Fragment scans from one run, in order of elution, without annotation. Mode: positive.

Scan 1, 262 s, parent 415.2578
125.0935  0.581
145.0548  0.541
167.0672  1.000
188.0992  1.000
191.0640  0.595
213.7912  0.703
216.7842  0.541
239.1598  0.581
268.0771  0.622
283.1377  0.757
302.1313  0.622
321.0850  0.527
339.1074  0.514
340.2224  0.568
359.2269  0.514
395.2562  0.514
397.2290  0.568
405.2093  0.595

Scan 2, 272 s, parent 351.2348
76.9675  0.914
124.0508  0.845
177.1791  0.828
181.0462  0.569
223.0976  0.879
227.0565  0.569
260.0484  0.879
261.0667  1.000
273.0567  0.724
293.1270  0.724
293.1815  0.896
323.2147  0.690
337.3004  0.586
338.2184  0.672
349.0975  0.672
349.1929  0.690
349.2141  0.690
349.2611  0.759

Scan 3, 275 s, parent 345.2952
109.0245  0.182
115.0419  0.182
143.0844  0.205
175.1477  0.174
211.1374  0.182
213.1984  0.178
225.1888  0.197
226.2147  1.000
254.1735  0.243
281.1258  0.193
284.2207  0.216
292.0543  0.255
293.2118  0.189
299.2793  0.182
313.1122  0.205
327.1906  0.170
335.1689  0.193
343.0663  0.185

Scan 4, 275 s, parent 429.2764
121.0567  0.593
157.0970  0.642
160.1246  0.765
162.0669  0.543
168.0804  0.506
177.1100  0.580
185.1282  0.494
199.1220  0.494
221.0480  0.494
232.1250  0.716
275.1320  0.593
297.2466  0.519
300.1046  0.543
333.2371  0.519
335.2199  0.889
371.2108  0.519
371.2453  0.605
427.2149  1.000

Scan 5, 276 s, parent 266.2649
99.0745  0.557
107.0862  0.472
123.0707  0.786
132.0714  0.715
134.0963  0.586
187.1482  0.743
190.1357  0.457
191.0285  0.672
220.0196  0.529
222.0849  1.000
232.0704  0.586
234.2401  0.757

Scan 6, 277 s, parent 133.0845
84.0749  0.648
99.1042  0.834
113.9687  0.815
115.0975  1.000
117.0464  0.760
131.0603  0.648

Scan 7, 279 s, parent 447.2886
124.0796  0.500
125.0925  0.405
139.1102  0.415
177.1181  0.415
183.1219  0.396
227.1259  0.604
241.1248  0.472
245.1389  0.660
259.1537  0.415
263.1673  0.415
267.1531  0.556
296.6810  0.434
321.1785  0.472
335.1532  0.396
341.3216  0.462
422.0179  0.519
429.2508  0.481
445.2447  1.000

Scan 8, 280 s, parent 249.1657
80.9710  0.589
104.8757  0.089
126.0469  0.214
133.0591  0.964
134.0754  0.786
145.0671  0.553
150.0078  0.661
161.1386  0.964
162.1003  0.768
189.0425  0.589
192.0974  0.714
204.0811  0.500
219.2029  0.286
220.0168  0.143
221.0275  0.750
225.1442  0.643
227.0744  1.000
229.1031  0.250

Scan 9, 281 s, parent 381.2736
111.0788  0.647
112.9893  0.809
163.1507  0.971
192.1250  0.721
237.0599  0.662
249.0441  0.632
250.0816  0.618
256.1477  1.000
260.1284  0.735
263.1608  0.662
278.1941  0.632
283.1249  0.618
293.1779  0.750
306.0639  0.765
319.2270  0.765
349.9716  0.721
379.2059  0.618
379.2537  0.676

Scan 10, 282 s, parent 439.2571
95.0884  0.603
133.0855  0.765
141.0706  0.632
172.1060  0.735
174.0617  0.559
185.7868  0.853
213.1665  0.720
249.0567  0.603
254.1356  0.706
258.1646  1.000
303.1913  0.588
337.3112  0.853
351.2236  0.603
392.1573  0.823
401.0666  0.720
405.1901  0.573
433.9776  0.823
437.3088  0.809

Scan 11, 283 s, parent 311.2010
112.9871  0.613
117.0722  0.871
153.1265  0.678
187.1183  0.548
193.1136  0.629
208.9944  1.000
209.1498  0.694
211.1317  0.710
221.0747  0.823
221.1132  0.565
247.2070  0.758
249.1853  0.533
253.0580  0.726
255.3138  0.548
262.2607  0.855
273.0827  0.952
293.2156  0.839
309.1628  0.855

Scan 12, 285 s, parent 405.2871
112.0730  0.469
133.1095  0.594
165.1597  0.521
169.9795  0.437
173.1177  0.521
215.1322  0.406
234.0147  0.375
269.1114  0.479
269.1898  0.562
270.2389  0.417
299.2124  0.531
321.6706  0.458
341.1964  0.552
388.2967  0.542
393.1982  0.583
403.1375  0.396
403.2094  0.656
403.2490  1.000

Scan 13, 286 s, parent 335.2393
123.0820  0.822
127.1128  0.643
137.0392  0.697
143.9907  0.750
151.0041  0.679
203.1102  1.000
231.1018  0.572
264.1273  0.661
273.0931  0.875
273.1326  0.732
278.2243  0.572
288.0826  0.750
293.1753  0.697
311.1790  0.554
315.2080  0.625
318.3214  0.625
329.8172  0.518
333.1724  0.589

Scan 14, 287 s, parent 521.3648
133.0860  0.317
177.1104  0.333
179.1129  0.311
184.7929  0.333
270.9105  0.328
280.2462  0.344
303.1017  0.366
392.0358  0.355
418.1275  0.443
421.2583  0.322
431.7341  0.372
439.2551  0.404
471.2967  0.377
483.7863  0.322
511.7736  0.344
512.8456  0.372
519.0883  0.333
519.3250  1.000

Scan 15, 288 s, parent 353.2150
113.0953  0.809
121.0439  0.762
143.0229  0.698
151.1558  0.683
184.1146  0.635
198.0512  0.841
216.9814  1.000
224.1752  0.651
233.1272  0.746
248.0907  0.603
259.7856  0.635
280.1064  0.635
295.1923  0.619
315.2258  0.588
333.2088  0.603
334.2486  0.905
351.1881  0.714
351.2208  0.746

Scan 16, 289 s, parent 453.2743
120.0756  0.714
133.0889  0.600
199.1221  0.700
204.0213  0.685
205.1400  0.671
233.0599  0.685
291.1505  0.557
324.2528  0.714
335.1836  0.571
367.2074  0.528
393.9643  0.914
399.1399  0.814
406.7378  0.728
413.2657  0.585
434.2595  0.743
451.2682  1.000
451.3275  0.571
451.3740  0.585

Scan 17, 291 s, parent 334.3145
122.0990  0.271
123.1149  0.258
135.0174  0.265
148.9930  0.305
158.0137  0.252
173.0628  0.331
177.0915  0.291
222.2243  0.271
237.0383  0.285
280.2656  0.338
295.1335  0.311
298.2670  0.854
304.9402  0.271
306.6768  0.463
313.0066  0.357
316.2837  1.000
317.2851  0.318
319.9276  0.271

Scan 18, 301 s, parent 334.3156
107.1420  0.550
114.0942  0.688
121.0985  0.637
173.1023  0.550
217.1513  0.587
248.1251  0.738
261.8939  0.688
263.2418  0.587
273.1950  0.563
283.2123  0.550
290.1500  0.775
295.2536  0.637
298.2877  0.563
301.1749  0.550
304.1523  0.762
316.2876  1.000
327.0077  0.738
332.2358  0.662

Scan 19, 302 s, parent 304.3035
115.0825  0.204
118.9226  0.170
172.0903  0.209
181.7778  0.183
190.9378  0.175
228.9162  0.238
230.2490  0.196
242.2478  0.196
250.2483  0.209
257.0977  0.213
268.2638  0.970
269.2680  0.400
286.1667  0.166
286.2738  1.000
287.2808  0.247
288.2713  0.200
299.1781  0.175
301.1295  0.179

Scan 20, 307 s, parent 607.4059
123.0807  0.549
177.1124  0.516
181.0648  0.635
221.1398  0.602
231.1134  0.688
305.1635  0.516
309.2016  0.699
366.2316  0.516
383.2130  1.000
390.2206  0.495
403.2449  0.516
448.2294  0.559
547.3835  0.538
571.3126  0.495
588.6500  0.581
589.6934  0.742
604.3206  0.699
605.3298  0.839

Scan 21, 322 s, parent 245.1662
95.0476  0.224
95.0884  0.466
125.0924  0.707
149.1364  0.517
150.1101  1.000
160.1095  0.983
160.1297  0.742
173.1466  0.742
175.0372  0.897
180.1437  0.569
181.7939  0.931
182.0677  0.707
205.0488  0.207
205.1143  0.155
210.9814  0.500
224.1211  0.845
227.1852  0.517
229.9170  0.397

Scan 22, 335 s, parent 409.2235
82.9346  0.650
131.0854  0.761
172.1216  0.587
176.1527  0.682
238.2318  0.619
252.0271  0.809
261.1469  0.587
290.8450  0.650
310.9118  0.666
323.2217  0.666
325.1279  0.809
329.1665  0.682
378.0480  0.952
379.2136  0.793
380.1908  0.650
387.1683  0.635
394.2686  1.000
407.2558  0.635

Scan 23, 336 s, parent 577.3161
142.9441  0.165
191.1057  0.185
199.1081  0.208
258.1550  0.155
279.1907  0.172
311.1258  1.000
311.2944  0.175
331.1698  0.155
332.1773  0.178
345.1892  0.155
347.1553  0.224
365.2880  0.155
389.2229  0.162
396.6708  0.188
425.2536  0.175
484.2365  0.185
525.3680  0.195
569.3387  0.158

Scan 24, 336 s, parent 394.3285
94.0472  0.630
97.0957  0.424
110.0743  0.565
122.0419  0.619
130.0076  0.457
136.9269  0.522
147.0802  0.457
156.0786  0.457
183.9626  0.445
198.2028  0.489
199.1811  0.500
278.1476  0.619
287.0866  0.467
311.1249  1.000
311.1750  0.402
331.9416  0.391
337.1012  0.565
379.3144  0.424

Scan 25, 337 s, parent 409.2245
110.0597  0.720
144.0622  0.807
173.0917  0.649
196.0563  0.720
267.1564  0.859
270.2653  0.702
271.0510  0.631
281.1794  1.000
292.0546  0.824
308.2057  0.737
320.2982  0.702
325.1244  0.667
331.1699  0.720
376.1776  0.667
389.1916  0.684
392.2914  0.631
407.2368  0.684
407.2698  0.614

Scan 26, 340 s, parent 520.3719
91.0550  0.505
111.0432  0.534
123.0421  0.524
125.0110  0.592
169.8059  0.456
184.0745  0.903
186.1207  0.524
198.0874  0.486
217.8878  0.456
247.2041  0.486
265.2496  0.515
329.1883  0.476
337.2674  0.709
393.2053  0.515
440.2479  0.709
517.3319  1.000
517.3798  0.466
518.6299  0.670

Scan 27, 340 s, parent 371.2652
111.0453  0.702
135.0036  0.702
148.8620  0.825
175.1874  0.702
200.1626  0.755
228.1072  1.000
255.2285  0.755
260.0996  0.737
260.1799  0.737
267.1174  0.790
268.2608  0.895
279.2075  0.772
289.2115  0.720
295.2192  0.755
311.1155  0.720
355.2408  0.790
369.1869  0.790
369.2965  0.877

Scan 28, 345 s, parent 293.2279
95.0555  0.296
105.0042  0.250
135.1147  0.342
142.1269  0.408
151.1113  0.631
152.1163  0.303
160.1321  1.000
169.1039  0.303
171.0972  0.224
173.1389  0.395
180.0756  0.342
219.1735  0.612
237.1275  0.322
247.2104  0.388
265.2117  0.290
275.1720  0.230
287.0834  0.329
291.1975  0.368

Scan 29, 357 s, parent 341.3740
106.0488  0.700
152.0818  0.757
187.8241  0.771
188.0232  0.657
217.1041  0.685
239.2526  0.514
249.0001  0.743
261.2562  0.528
266.9514  0.700
279.1541  0.528
296.2954  1.000
297.2959  0.657
320.3978  0.771
323.2574  0.586
327.0792  0.657
333.1646  0.629
339.1007  0.557
339.3536  0.657

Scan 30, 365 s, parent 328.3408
100.9812  0.086
111.1229  0.109
213.0329  0.095
231.0047  0.093
239.2386  0.107
240.1462  0.098
257.0659  0.107
257.1584  0.091
263.1285  0.116
275.2775  0.107
280.2943  0.177
280.3391  0.088
303.1567  0.107
310.3094  1.000
311.1996  0.102
311.3154  0.150
326.1693  0.102
328.3402  0.104

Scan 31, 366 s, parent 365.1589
123.0729  0.651
155.0559  0.603
175.1503  0.714
195.2100  0.555
199.0407  0.825
223.1419  0.857
233.0872  0.619
234.0026  0.555
257.0721  0.825
299.1555  0.809
306.0289  0.587
325.1888  0.857
326.1548  0.635
327.2191  1.000
330.3191  0.730
346.2992  0.682
360.2278  0.635
361.3088  0.651

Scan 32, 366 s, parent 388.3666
112.0394  0.432
113.8412  0.500
128.9026  0.474
137.1299  0.424
137.1462  0.449
139.9030  0.466
162.0948  0.483
186.1233  0.424
209.0375  0.373
228.0679  0.398
259.8427  0.356
269.2520  0.398
283.2693  0.364
283.2764  1.000
284.2598  0.534
331.1696  0.373
351.1377  0.364
370.2108  0.390

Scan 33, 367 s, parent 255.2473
107.1068  0.512
111.1228  0.854
113.9750  0.841
115.0569  0.476
123.1149  0.585
125.1057  0.585
167.1452  0.415
195.1711  0.780
208.1781  0.488
219.2113  0.512
228.1821  0.598
237.2222  1.000
242.1796  0.281

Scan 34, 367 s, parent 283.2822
109.1014  0.672
111.0474  0.500
121.1050  0.813
135.1146  0.641
139.1109  0.485
149.9834  0.531
151.1139  0.703
195.1740  0.844
198.9565  0.703
226.2175  0.500
231.1771  0.609
240.2696  0.750
243.2430  0.625
244.2436  0.578
245.2243  0.485
247.2416  0.563
267.0913  0.578
281.3096  1.000

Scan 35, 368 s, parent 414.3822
99.0547  0.619
111.0830  0.512
132.1012  0.524
135.1100  0.619
175.1083  0.500
234.1184  0.500
257.7875  0.667
280.9325  0.488
287.1271  0.738
296.2641  0.548
323.1430  0.833
325.3253  0.476
371.1707  0.928
395.2967  0.488
397.2973  0.488
406.0074  0.679
412.1888  0.607
412.2329  1.000

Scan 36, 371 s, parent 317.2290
103.0151  0.529
126.8546  0.506
135.1168  0.482
180.0886  0.694
184.0790  0.364
213.8119  0.176
232.2371  0.223
234.0816  0.294
239.2371  0.435
240.9763  0.529
252.1533  0.447
274.1738  0.529
277.1757  0.353
278.1440  0.541
302.2043  0.364
315.0589  0.741
315.2203  0.941
315.3416  1.000

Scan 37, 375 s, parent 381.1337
111.0243  0.698
138.0216  0.924
151.1091  0.811
163.1431  0.887
196.0062  0.717
211.0855  0.868
241.1403  0.641
256.1064  0.906
293.1984  0.604
295.2636  0.660
323.2224  1.000
341.2148  0.887
359.2156  0.773
368.1768  0.622
379.1594  0.792
379.2050  0.943
379.2472  0.660
379.2795  0.660

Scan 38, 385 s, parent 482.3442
119.0876  0.384
121.1071  0.344
133.0837  0.318
161.0602  0.437
163.0311  0.344
175.1082  0.311
227.1994  1.000
261.1692  0.331
283.2583  0.702
284.2538  0.543
287.1741  0.331
337.1976  0.364
339.1606  0.450
372.1508  0.305
384.6777  0.325
402.3630  0.490
479.2872  0.371
480.7828  0.378

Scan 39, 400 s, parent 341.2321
123.0378  0.766
173.0264  0.625
183.1113  0.563
186.1289  0.641
191.0371  0.609
203.0506  0.609
276.9642  0.594
279.1444  0.844
289.2151  0.516
301.1610  1.000
302.2083  0.656
322.2255  0.828
322.7356  0.766
325.1138  0.594
331.2353  0.688
333.7027  0.922
339.2074  0.532
339.3174  0.625

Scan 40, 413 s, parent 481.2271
227.1225  0.667
265.2409  0.733
269.1804  0.573
270.8940  0.853
271.2609  0.600
283.1452  0.800
343.2106  0.627
374.6933  0.586
382.2038  0.613
417.1428  0.586
423.3169  0.613
424.3242  0.800
435.2932  0.640
440.2439  0.733
465.3766  1.000
478.3039  0.586
479.2681  0.667
479.3504  0.627

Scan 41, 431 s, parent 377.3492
102.0680  0.113
107.0697  0.137
111.1208  0.115
125.1338  0.113
127.1485  0.123
130.1710  0.118
133.0857  0.897
134.0905  0.142
151.1010  0.137
152.1039  0.135
177.1110  0.485
183.2109  0.110
195.1227  1.000
196.1282  0.120
222.2629  0.120
271.2647  0.154
335.1550  0.123
357.6983  0.113

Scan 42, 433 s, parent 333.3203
107.0730  0.138
111.1249  0.141
134.0927  0.224
141.1627  0.118
145.1005  0.155
151.0968  1.000
151.1382  0.148
175.1055  0.181
205.0571  0.122
221.1871  0.125
228.0648  0.188
231.0710  0.135
239.0770  0.141
245.9725  0.128
289.1976  0.168
313.2529  0.141
315.2630  0.125
331.2767  0.194

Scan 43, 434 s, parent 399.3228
115.0853  0.566
119.0916  0.671
173.1381  0.750
196.0890  0.526
224.0607  0.526
229.2016  0.934
245.1828  0.526
267.8356  0.645
296.1211  0.605
310.3132  1.000
311.3053  0.553
312.2947  0.553
314.2531  0.631
323.2527  0.592
371.3572  0.618
381.3453  0.895
396.7763  0.631
397.1931  0.539

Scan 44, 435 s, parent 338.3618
93.0730  0.539
97.1000  0.564
100.0791  0.718
133.1023  0.500
161.9273  0.615
170.1609  0.526
171.1670  0.526
184.1678  0.667
213.2067  0.513
219.2052  0.551
238.2281  0.500
240.2373  0.551
254.2415  1.000
266.2489  0.500
303.3036  0.551
304.3130  0.936
321.3136  0.693
336.2658  0.539

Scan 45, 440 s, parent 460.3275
239.0652  0.225
279.2110  0.225
311.2948  0.230
330.2220  0.230
330.7140  0.254
339.3225  0.967
340.3282  0.397
341.2227  0.311
362.7350  0.258
368.2382  0.230
395.2061  0.234
419.2224  0.220
430.2301  0.263
449.8073  0.244
450.8209  0.254
457.3486  0.402
458.3438  0.411
458.4230  1.000

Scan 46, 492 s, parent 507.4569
133.0879  0.762
155.1823  0.323
177.1134  0.756
187.0611  0.317
225.2642  0.335
272.1982  0.378
272.7047  0.335
276.0174  0.323
283.1710  0.713
294.2077  0.317
313.3073  1.000
313.9650  0.323
375.1938  0.323
419.2296  0.408
419.3807  0.451
463.4082  0.335
505.3176  0.360
505.3540  0.384

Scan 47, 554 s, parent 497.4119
227.0305  0.422
277.0679  0.441
284.8917  0.441
295.0424  0.412
315.9266  0.382
333.4125  0.461
353.3422  0.412
393.4748  0.382
431.3766  0.471
482.2057  0.412
483.4741  0.500
494.5259  0.843
494.7395  0.441
495.0240  0.902
495.0883  0.578
495.5273  1.000
495.7423  0.471
497.4155  0.451

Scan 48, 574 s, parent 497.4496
107.0881  0.228
134.0247  0.223
226.9512  1.000
269.9671  0.233
294.9451  0.257
327.1938  0.199
359.0347  0.204
362.9178  0.228
363.1339  0.277
458.9433  0.238
470.2545  0.282
473.5270  0.233
488.7611  0.204
491.9120  0.272
494.5660  0.534
494.8427  0.248
495.2083  0.209
495.3829  0.199

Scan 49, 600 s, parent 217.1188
107.9717  0.909
171.0427  1.000
215.0830  0.879

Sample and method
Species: Homo sapiens
Instrument: maXis
Sample: material: skin swab; clinical group: healthy; method: electrospray ionization (positive), C18 reverse phase, maXis Impact; extract: ethanol-water (1:1)
Dataset: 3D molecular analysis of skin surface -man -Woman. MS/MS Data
